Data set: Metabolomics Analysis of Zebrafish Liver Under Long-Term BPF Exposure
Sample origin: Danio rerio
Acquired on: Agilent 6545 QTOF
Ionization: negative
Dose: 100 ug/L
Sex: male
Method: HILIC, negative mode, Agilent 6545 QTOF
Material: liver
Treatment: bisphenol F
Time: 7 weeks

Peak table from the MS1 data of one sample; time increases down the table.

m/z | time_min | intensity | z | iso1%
491.0 | 0.49 | 2.8e2 | - | -
495.0 | 0.52 | 2.8e2 | - | -
101.0 | 0.62 | 3.3e2 | - | -
154.9 | 0.76 | 2.8e2 | - | -
560.9 | 0.87 | 2.6e2 | - | -
481.3 | 0.91 | 3.3e2 | - | -
459.3 | 0.96 | 2.6e2 | - | -
814.5 | 1.02 | 3.1e2 | - | -
916.6 | 1.05 | 3.5e2 | - | -
89.0 | 1.15 | 3.2e2 | - | -
173.0 | 1.29 | 3.4e2 | - | -
229.1 | 1.35 | 3.0e2 | - | -
742.4 | 1.35 | 2.4e2 | - | -
485.1 | 1.42 | 3.1e2 | - | -
499.2 | 1.42 | 3.1e2 | - | -
210.9 | 1.42 | 3.0e2 | - | -
195.9 | 1.52 | 2.9e2 | - | -
284.3 | 1.62 | 2.7e2 | - | -
352.3 | 1.67 | 2.7e2 | - | -
265.1 | 1.68 | 3.5e2 | - | -
764.5 | 1.68 | 3.3e2 | - | -
966.0 | 1.70 | 3.5e2 | - | -
819.5 | 1.70 | 2.8e2 | - | -
883.5 | 1.70 | 2.7e2 | - | -
850.5 | 1.72 | 3.3e2 | - | -
894.6 | 1.73 | 3.3e2 | - | -
885.5 | 1.75 | 3.5e2 | - | -
123.9 | 1.92 | 3.4e2 | - | -
407.3 | 1.92 | 3.1e2 | - | -
408.0 | 1.93 | 3.4e2 | - | -
106.0 | 1.95 | 2.9e2 | - | -
284.3 | 2.02 | 3.4e2 | - | -
171.1 | 2.05 | 3.0e2 | - | -
485.1 | 2.08 | 2.6e2 | - | -
224.5 | 2.10 | 2.9e2 | - | -
73.0 | 2.20 | 3.5e2 | - | -
256.2 | 2.25 | 3.4e2 | - | -
256.2 | 2.40 | 3.1e2 | - | -
616.2 | 2.41 | 2.9e2 | - | -
199.2 | 2.50 | 2.3e2 | - | -
